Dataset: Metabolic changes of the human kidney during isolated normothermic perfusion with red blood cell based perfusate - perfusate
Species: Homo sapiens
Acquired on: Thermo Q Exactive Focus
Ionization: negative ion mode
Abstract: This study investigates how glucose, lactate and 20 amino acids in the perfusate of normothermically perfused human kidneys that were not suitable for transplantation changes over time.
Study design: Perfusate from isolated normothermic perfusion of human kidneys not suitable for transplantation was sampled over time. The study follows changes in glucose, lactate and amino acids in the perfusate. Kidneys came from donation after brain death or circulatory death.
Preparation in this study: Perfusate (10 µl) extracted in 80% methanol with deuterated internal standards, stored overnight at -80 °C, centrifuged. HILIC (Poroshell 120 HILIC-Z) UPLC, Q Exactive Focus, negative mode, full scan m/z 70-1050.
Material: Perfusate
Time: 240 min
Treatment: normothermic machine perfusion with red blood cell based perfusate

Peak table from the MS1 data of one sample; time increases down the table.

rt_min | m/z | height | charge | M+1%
11.99 | 164.011 | 8.9e4 | - | -
11.99 | 256.871 | 7.7e4 | - | -
11.99 | 897.782 | 7.1e4 | - | -
11.99 | 234.379 | 6.5e4 | - | -
12.00 | 201.026 | 1.0e5 | - | -
12.00 | 131.071 | 5.4e4 | - | -
12.00 | 394.882 | 4.9e4 | - | -
12.00 | 128.951 | 4.8e4 | - | -
12.00 | 290.107 | 4.2e4 | - | -
12.00 | 135.971 | 1.7e5 | - | -
12.00 | 87.045 | 6.6e4 | - | -
12.00 | 74.033 | 4.2e4 | - | -
12.00 | 111.947 | 4.1e4 | - | -
12.01 | 159.102 | 1.0e5 | - | -
12.01 | 182.094 | 8.0e4 | - | -
12.02 | 123.989 | 4.7e4 | - | -
12.03 | 79.957 | 3.9e4 | - | -
12.03 | 171.139 | 9.0e4 | - | -
12.03 | 394.872 | 5.5e4 | - | -
12.03 | 394.858 | 4.4e4 | - | -
12.04 | 205.035 | 6.1e4 | - | -
12.04 | 75.009 | 3.0e4 | - | -
12.04 | 446.027 | 4.8e4 | - | -
12.04 | 122.024 | 3.1e4 | - | -
12.05 | 206.942 | 7.2e4 | - | -
12.05 | 241.217 | 6.5e4 | - | -
12.05 | 111.020 | 4.9e4 | - | -
12.05 | 117.928 | 3.3e4 | - | -
12.05 | 351.091 | 1.0e5 | - | -
12.05 | 157.087 | 6.3e4 | - | -
12.06 | 306.875 | 1.9e5 | - | -
12.06 | 174.907 | 1.4e5 | - | -
12.06 | 809.803 | 1.4e5 | - | -
12.06 | 306.376 | 1.4e5 | - | -
12.06 | 393.857 | 7.8e4 | - | -
12.06 | 916.760 | 7.1e4 | - | -
12.06 | 253.032 | 6.1e4 | - | -
12.06 | 136.991 | 5.9e4 | - | -
12.07 | 202.948 | 6.4e4 | - | -
12.07 | 152.035 | 6.0e4 | - | -
12.07 | 171.139 | 9.0e4 | - | -
12.07 | 187.107 | 7.9e4 | - | -
12.08 | 721.824 | 1.1e5 | - | -
12.08 | 168.050 | 8.3e4 | - | -
12.09 | 194.410 | 1.1e5 | - | -
12.09 | 176.654 | 6.1e4 | - | -
12.09 | 199.171 | 6.1e4 | - | -
12.09 | 281.248 | 4.1e4 | - | -
12.09 | 566.839 | 1.3e5 | - | -
12.09 | 633.843 | 1.0e5 | - | -
12.09 | 797.890 | 6.1e4 | - | -
12.09 | 149.072 | 3.7e4 | - | -
12.09 | 122.023 | 3.5e4 | - | -
12.10 | 414.980 | 2.0e5 | - | -
12.10 | 545.862 | 5.9e4 | - | -
12.10 | 465.041 | 4.3e4 | - | -
12.10 | 125.900 | 3.6e4 | - | -
12.10 | 113.024 | 3.6e4 | - | -
12.10 | 235.973 | 2.3e5 | - | -
12.10 | 740.802 | 1.8e5 | - | -
12.10 | 565.843 | 8.9e4 | - | -
12.10 | 430.298 | 6.2e4 | - | -
12.10 | 935.738 | 5.5e4 | - | -
12.10 | 166.023 | 3.8e4 | - | -
12.10 | 486.854 | 3.8e4 | - | -
12.11 | 171.139 | 9.3e4 | - | -
12.11 | 162.982 | 6.8e4 | - | -
12.11 | 272.063 | 6.0e4 | - | -
12.11 | 134.865 | 5.6e4 | - | -
12.11 | 253.217 | 3.7e4 | - | -
12.11 | 85.999 | 3.4e4 | - | -
12.11 | 123.902 | 1.1e5 | - | -
12.11 | 128.951 | 4.6e4 | - | -
12.11 | 120.012 | 4.2e4 | - | -
12.11 | 75.009 | 3.7e4 | - | -
12.12 | 182.093 | 8.3e4 | - | -
12.12 | 174.012 | 7.8e4 | - | -
12.12 | 161.108 | 4.6e4 | - | -
12.12 | 847.758 | 4.1e4 | - | -
12.12 | 315.253 | 3.5e4 | - | -
12.12 | 452.937 | 6.1e4 | - | -
12.13 | 167.057 | 1.1e5 | - | -
12.13 | 828.781 | 8.4e4 | - | -
12.13 | 129.092 | 6.3e4 | - | -
12.14 | 430.832 | 4.9e4 | - | -
12.14 | 241.012 | 1.2e5 | - | -
12.14 | 171.103 | 9.3e4 | - | -
12.14 | 481.987 | 7.1e4 | - | -
12.14 | 156.012 | 4.8e4 | - | -
12.14 | 79.957 | 4.7e4 | - | -
12.14 | 325.184 | 4.1e4 | - | -
12.14 | 233.880 | 3.4e4 | - | -
12.14 | 135.045 | 3.3e4 | - | -
12.14 | 140.011 | 2.8e4 | - | -
12.15 | 123.022 | 1.0e5 | - | -
12.15 | 171.139 | 7.8e4 | - | -
12.15 | 172.957 | 5.9e4 | - | -
12.15 | 327.839 | 5.6e4 | - | -
12.15 | 254.371 | 3.8e4 | - | -
12.15 | 119.976 | 3.3e4 | - | -
12.16 | 351.099 | 7.8e4 | - | -
12.16 | 604.794 | 6.2e4 | - | -
12.16 | 119.070 | 5.9e4 | - | -
12.16 | 816.712 | 3.4e4 | - | -
12.16 | 78.956 | 1.0e5 | - | -
12.16 | 501.001 | 5.8e4 | - | -
12.16 | 140.986 | 5.3e4 | - | -
12.16 | 350.739 | 4.9e4 | - | -
12.16 | 125.900 | 4.7e4 | - | -
12.17 | 96.977 | 4.0e4 | - | -
12.17 | 465.069 | 3.8e4 | - | -
12.17 | 151.040 | 2.9e4 | - | -
12.17 | 445.079 | 7.1e4 | - | -
12.17 | 174.012 | 6.9e4 | - | -
12.17 | 157.087 | 5.6e4 | - | -
12.17 | 165.040 | 5.1e4 | - | -
12.17 | 160.968 | 4.7e4 | - | -
12.17 | 256.966 | 3.5e4 | - | -
12.18 | 176.183 | 6.1e4 | - | -
12.18 | 311.352 | 4.6e4 | - | -
12.18 | 143.035 | 4.1e4 | - | -
12.18 | 116.983 | 2.9e4 | - | -
12.18 | 741.802 | 2.9e4 | - | -
12.19 | 182.093 | 8.9e4 | - | -
12.19 | 640.751 | 8.2e4 | - | -
12.19 | 652.822 | 8.0e4 | - | -
12.19 | 675.960 | 6.4e4 | - | -
12.19 | 671.799 | 5.6e4 | - | -
12.19 | 149.109 | 3.9e4 | - | -
12.19 | 351.101 | 3.7e4 | - | -
12.19 | 560.777 | 3.6e4 | - | -
12.19 | 294.894 | 2.9e4 | - | -
12.19 | 213.916 | 2.2e5 | - | -
12.19 | 428.830 | 2.0e5 | - | -
12.19 | 276.972 | 1.1e5 | - | -
12.19 | 224.096 | 6.4e4 | - | -
12.19 | 476.858 | 4.5e4 | - | -
12.19 | 352.943 | 3.4e4 | - | -
12.19 | 353.927 | 3.1e4 | - | -
12.20 | 258.918 | 9.4e4 | - | -
12.20 | 228.004 | 3.3e4 | - | -
12.20 | 466.787 | 6.1e4 | - | -
12.20 | 678.706 | 4.3e4 | - | -
12.20 | 759.780 | 3.9e4 | - | -
12.20 | 140.011 | 2.8e4 | - | -
12.20 | 114.056 | 2.8e4 | - | -
12.21 | 274.932 | 2.1e5 | - | -
12.21 | 103.040 | 1.3e5 | - | -
12.21 | 621.929 | 5.9e4 | - | -
12.21 | 410.845 | 5.2e4 | - | -
12.21 | 154.966 | 4.6e4 | - | -
12.21 | 258.944 | 3.4e4 | - | -
12.21 | 144.973 | 3.1e4 | - | -
12.21 | 214.916 | 1.9e5 | - | -
12.21 | 159.992 | 1.0e5 | - | -
12.21 | 309.900 | 6.1e4 | - | -
12.21 | 294.903 | 4.2e4 | - | -
12.21 | 486.853 | 3.3e4 | - | -
12.21 | 290.934 | 3.3e4 | - | -
12.21 | 151.061 | 2.8e4 | - | -
12.22 | 408.866 | 1.2e5 | - | -
12.22 | 250.868 | 1.1e5 | - | -
12.22 | 342.316 | 7.5e4 | - | -
12.22 | 139.994 | 7.3e4 | - | -
12.22 | 219.175 | 6.2e4 | - | -
12.22 | 344.319 | 6.1e4 | - | -
12.22 | 187.107 | 5.9e4 | - | -
12.22 | 311.893 | 8.0e4 | - | -
12.22 | 143.071 | 5.6e4 | - | -
12.22 | 264.961 | 5.5e4 | - | -
12.22 | 274.938 | 5.1e4 | - | -
12.22 | 296.873 | 4.8e4 | - | -
12.23 | 171.006 | 4.5e4 | - | -
12.23 | 273.937 | 1.1e5 | - | -
12.23 | 778.756 | 7.9e4 | - | -
12.23 | 501.995 | 6.5e4 | - | -
12.23 | 173.282 | 5.9e4 | - | -
12.23 | 583.819 | 4.9e4 | - | -
12.23 | 351.098 | 4.5e4 | - | -
12.23 | 847.759 | 3.2e4 | - | -
12.24 | 464.788 | 2.4e5 | - | -
12.24 | 158.995 | 2.3e5 | - | -
12.24 | 467.047 | 1.2e5 | - | -
12.24 | 386.034 | 6.2e4 | - | -
12.24 | 160.968 | 6.0e4 | - | -
12.24 | 343.820 | 5.2e4 | - | -
12.24 | 350.746 | 4.2e4 | - | -
12.24 | 406.876 | 3.5e4 | - | -
12.24 | 116.978 | 3.2e4 | - | -
12.25 | 384.055 | 2.1e5 | - | -
12.25 | 290.889 | 1.9e5 | - | -
12.25 | 312.868 | 1.1e5 | - | -
12.25 | 212.957 | 1.0e5 | - | -
12.25 | 182.094 | 8.4e4 | - | -
12.25 | 176.655 | 5.9e4 | - | -
12.25 | 430.298 | 5.0e4 | - | -
12.25 | 196.895 | 4.7e4 | - | -
12.25 | 597.974 | 4.6e4 | - | -
12.25 | 386.053 | 4.4e4 | - | -
12.25 | 640.002 | 3.4e4 | - | -
12.25 | 128.035 | 1.4e5 | - | -
12.25 | 79.957 | 5.4e4 | - | -
12.25 | 212.829 | 3.5e4 | - | -
12.26 | 168.050 | 7.5e4 | - | -
12.26 | 88.012 | 2.9e4 | - | -
12.26 | 160.949 | 1.3e5 | - | -
12.26 | 111.947 | 6.4e4 | - | -
12.26 | 272.879 | 4.6e4 | - | -
12.26 | 93.982 | 4.5e4 | - | -
12.26 | 482.033 | 3.4e4 | - | -
12.26 | 145.051 | 3.2e4 | - | -
12.27 | 346.856 | 1.1e5 | - | -
12.27 | 287.397 | 9.1e4 | - | -
12.27 | 446.073 | 6.1e4 | - | -
12.27 | 199.957 | 5.8e4 | - | -
12.27 | 119.070 | 4.6e4 | - | -
12.27 | 427.835 | 3.8e4 | - | -
12.27 | 233.880 | 3.7e4 | - | -
12.27 | 399.837 | 3.4e4 | - | -
12.27 | 432.301 | 2.8e4 | - | -
12.28 | 139.975 | 1.2e5 | - | -
12.28 | 79.957 | 3.9e4 | - | -
12.28 | 137.035 | 2.9e4 | - | -
12.28 | 348.845 | 7.2e4 | - | -
12.28 | 116.959 | 7.2e4 | - | -
12.28 | 194.946 | 4.8e4 | - | -
12.28 | 248.973 | 4.2e4 | - | -
12.28 | 762.781 | 3.3e4 | - | -
12.29 | 168.050 | 7.6e4 | - | -
12.29 | 95.986 | 4.3e4 | - | -
12.29 | 139.081 | 3.9e4 | - | -
12.29 | 258.944 | 2.7e4 | - | -
12.29 | 444.796 | 2.7e4 | - | -
12.30 | 192.957 | 2.5e5 | - | -
12.30 | 624.777 | 7.3e4 | - | -
12.30 | 241.217 | 5.9e4 | - | -
12.30 | 186.077 | 4.4e4 | - | -
12.30 | 290.861 | 4.0e4 | - | -
12.30 | 143.035 | 3.7e4 | - | -
12.30 | 145.077 | 2.8e4 | - | -
12.30 | 174.900 | 9.9e4 | - | -
12.30 | 157.043 | 7.1e4 | - | -
12.30 | 115.003 | 5.3e4 | - | -
12.30 | 160.968 | 5.2e4 | - | -
12.30 | 134.865 | 4.8e4 | - | -
12.30 | 311.168 | 3.8e4 | - | -
12.30 | 662.732 | 3.3e4 | - | -
12.31 | 133.077 | 1.0e5 | - | -
12.31 | 103.003 | 8.5e4 | - | -
12.31 | 172.958 | 6.6e4 | - | -
12.31 | 450.812 | 4.8e4 | - | -
12.31 | 264.961 | 4.1e4 | - | -
12.31 | 141.062 | 1.3e5 | - | -
12.31 | 156.894 | 5.8e4 | - | -
12.31 | 119.069 | 5.3e4 | - | -
12.31 | 125.900 | 4.4e4 | - | -
12.31 | 123.989 | 4.4e4 | - | -
12.31 | 546.790 | 3.4e4 | - | -
12.32 | 330.882 | 1.3e5 | - | -
12.32 | 207.014 | 7.9e4 | - | -
12.32 | 586.822 | 2.2e5 | - | -
12.32 | 205.035 | 1.5e5 | - | -
12.32 | 220.887 | 5.6e4 | - | -
12.32 | 270.003 | 3.8e4 | - | -
12.32 | 334.850 | 3.8e4 | - | -
12.33 | 234.894 | 2.5e5 | - | -
12.33 | 412.856 | 1.1e5 | - | -
12.33 | 190.035 | 6.9e4 | - | -
12.33 | 168.980 | 6.3e4 | - | -
12.33 | 646.758 | 5.9e4 | - | -
12.33 | 360.932 | 3.4e4 | - | -
12.33 | 327.839 | 3.4e4 | - | -
12.33 | 332.871 | 1.8e5 | - | -
12.33 | 315.041 | 1.4e5 | - | -
12.33 | 163.024 | 1.2e5 | - | -
12.33 | 296.895 | 1.2e5 | - | -
12.33 | 280.900 | 9.3e4 | - | -
12.33 | 123.022 | 9.1e4 | - | -
12.33 | 76.979 | 7.9e4 | - | -
12.33 | 236.918 | 7.4e4 | - | -
12.33 | 659.986 | 6.4e4 | - | -
12.33 | 98.967 | 5.6e4 | - | -
12.33 | 582.001 | 5.6e4 | - | -
12.33 | 156.012 | 5.6e4 | - | -
12.33 | 274.960 | 4.8e4 | - | -
12.33 | 209.030 | 4.3e4 | - | -
12.34 | 392.892 | 2.0e5 | - | -
12.34 | 149.009 | 1.2e5 | - | -
12.34 | 630.785 | 1.1e5 | - | -
12.34 | 247.990 | 6.5e4 | - | -
12.34 | 180.952 | 4.7e4 | - | -
12.34 | 205.071 | 4.4e4 | - | -
12.35 | 161.045 | 2.4e5 | - | -
12.35 | 608.804 | 1.3e5 | - | -
12.35 | 195.051 | 1.3e5 | - | -
12.35 | 157.050 | 1.0e5 | - | -
12.35 | 189.077 | 7.8e4 | - | -
12.35 | 180.951 | 6.6e4 | - | -
12.35 | 140.987 | 5.3e4 | - | -
12.35 | 526.079 | 5.0e4 | - | -
12.35 | 144.030 | 4.9e4 | - | -
12.35 | 221.104 | 4.7e4 | - | -
12.35 | 605.956 | 4.7e4 | - | -
12.35 | 214.939 | 3.8e4 | - | -
12.35 | 274.887 | 2.2e5 | - | -
12.35 | 162.041 | 1.4e5 | - | -
12.35 | 652.767 | 1.2e5 | - | -
12.35 | 336.971 | 1.2e5 | - | -
12.35 | 466.058 | 8.9e4 | - | -
12.35 | 132.030 | 8.0e4 | - | -
12.35 | 528.827 | 6.4e4 | - | -
12.35 | 668.740 | 5.5e4 | - | -
12.35 | 140.980 | 5.5e4 | - | -
12.35 | 116.035 | 4.7e4 | - | -
12.35 | 552.799 | 3.0e4 | - | -
12.35 | 145.051 | 3.0e4 | - | -
12.35 | 746.809 | 3.0e4 | - | -
12.35 | 96.986 | 2.9e4 | - | -
12.36 | 220.944 | 2.5e5 | - | -
12.36 | 252.905 | 1.1e5 | - | -
12.36 | 530.817 | 9.6e4 | - | -
12.36 | 132.868 | 9.2e4 | - | -
12.36 | 474.895 | 6.9e4 | - | -
12.36 | 205.160 | 5.3e4 | - | -
12.36 | 250.145 | 4.8e4 | - | -
12.36 | 521.980 | 3.9e4 | - | -
12.36 | 311.086 | 3.9e4 | - | -
12.36 | 151.040 | 3.2e4 | - | -
12.36 | 356.890 | 1.2e5 | - | -
12.36 | 318.876 | 1.2e5 | - | -
12.36 | 240.973 | 9.9e4 | - | -
12.36 | 204.913 | 9.8e4 | - | -
12.36 | 378.916 | 7.9e4 | - | -
12.36 | 229.119 | 7.8e4 | - | -
12.36 | 184.994 | 5.7e4 | - | -
12.36 | 496.877 | 5.2e4 | - | -
12.36 | 281.248 | 5.1e4 | - | -
12.36 | 162.939 | 4.4e4 | - | -
12.36 | 236.971 | 3.8e4 | - | -
12.36 | 436.856 | 3.6e4 | - | -
12.37 | 158.046 | 7.3e4 | - | -
12.37 | 186.077 | 6.9e4 | - | -
12.37 | 434.839 | 6.3e4 | - | -
12.37 | 308.060 | 7.5e4 | - | -
12.37 | 90.028 | 6.1e4 | - | -
12.38 | 424.853 | 1.1e5 | - | -
12.38 | 82.003 | 1.1e5 | - | -
12.38 | 318.895 | 6.2e4 | - | -
12.38 | 240.992 | 1.5e5 | - | -
12.38 | 198.981 | 5.9e4 | - | -
12.38 | 340.858 | 5.4e4 | - | -
12.38 | 263.959 | 5.4e4 | - | -
12.38 | 228.004 | 4.4e4 | - | -
12.38 | 293.176 | 4.3e4 | - | -
12.38 | 516.843 | 4.2e4 | - | -
12.38 | 83.033 | 3.4e4 | - | -
12.39 | 596.845 | 1.0e5 | - | -
12.39 | 414.874 | 9.6e4 | - | -
12.39 | 454.822 | 6.9e4 | - | -
12.39 | 253.217 | 3.4e4 | - | -
12.39 | 178.972 | 2.4e5 | - | -
12.39 | 378.898 | 1.7e5 | - | -
12.39 | 418.974 | 5.8e4 | - | -
12.39 | 264.953 | 5.7e4 | - | -
12.39 | 681.968 | 4.5e4 | - | -
12.39 | 452.063 | 3.4e4 | - | -
12.40 | 614.812 | 2.3e5 | - | -
12.40 | 171.102 | 1.5e5 | - | -
12.40 | 302.947 | 1.4e5 | - | -
12.40 | 82.003 | 1.2e5 | - | -
12.40 | 286.916 | 1.0e5 | - | -
12.40 | 400.880 | 8.4e4 | - | -
12.40 | 459.925 | 6.7e4 | - | -
12.40 | 734.768 | 6.0e4 | - | -
12.40 | 485.026 | 5.9e4 | - | -
12.40 | 354.892 | 5.8e4 | - | -
12.40 | 380.877 | 5.3e4 | - | -
12.40 | 422.862 | 5.0e4 | - | -
12.40 | 242.944 | 2.2e5 | - | -
12.40 | 536.824 | 1.1e5 | - | -
12.40 | 522.830 | 9.4e4 | - | -
12.40 | 420.882 | 8.3e4 | - | -
12.40 | 386.885 | 7.8e4 | - | -
12.40 | 317.976 | 4.9e4 | - | -
12.40 | 119.001 | 4.5e4 | - | -
12.41 | 178.928 | 1.3e5 | - | -
12.41 | 134.973 | 8.4e4 | - | -
12.41 | 340.989 | 6.5e4 | - | -
12.41 | 336.890 | 5.2e4 | - | -
12.42 | 117.929 | 1.9e5 | - | -
12.42 | 128.035 | 1.3e5 | - | -
12.42 | 76.979 | 9.3e4 | - | -
12.42 | 293.926 | 4.9e4 | - | -
12.42 | 142.065 | 4.6e4 | - | -
12.42 | 224.165 | 4.0e4 | - | -
12.42 | 548.061 | 4.0e4 | - | -
12.42 | 435.844 | 7.3e4 | - | -
12.42 | 502.885 | 6.4e4 | - | -
12.42 | 678.849 | 6.4e4 | - | -
12.42 | 280.984 | 5.8e4 | - | -
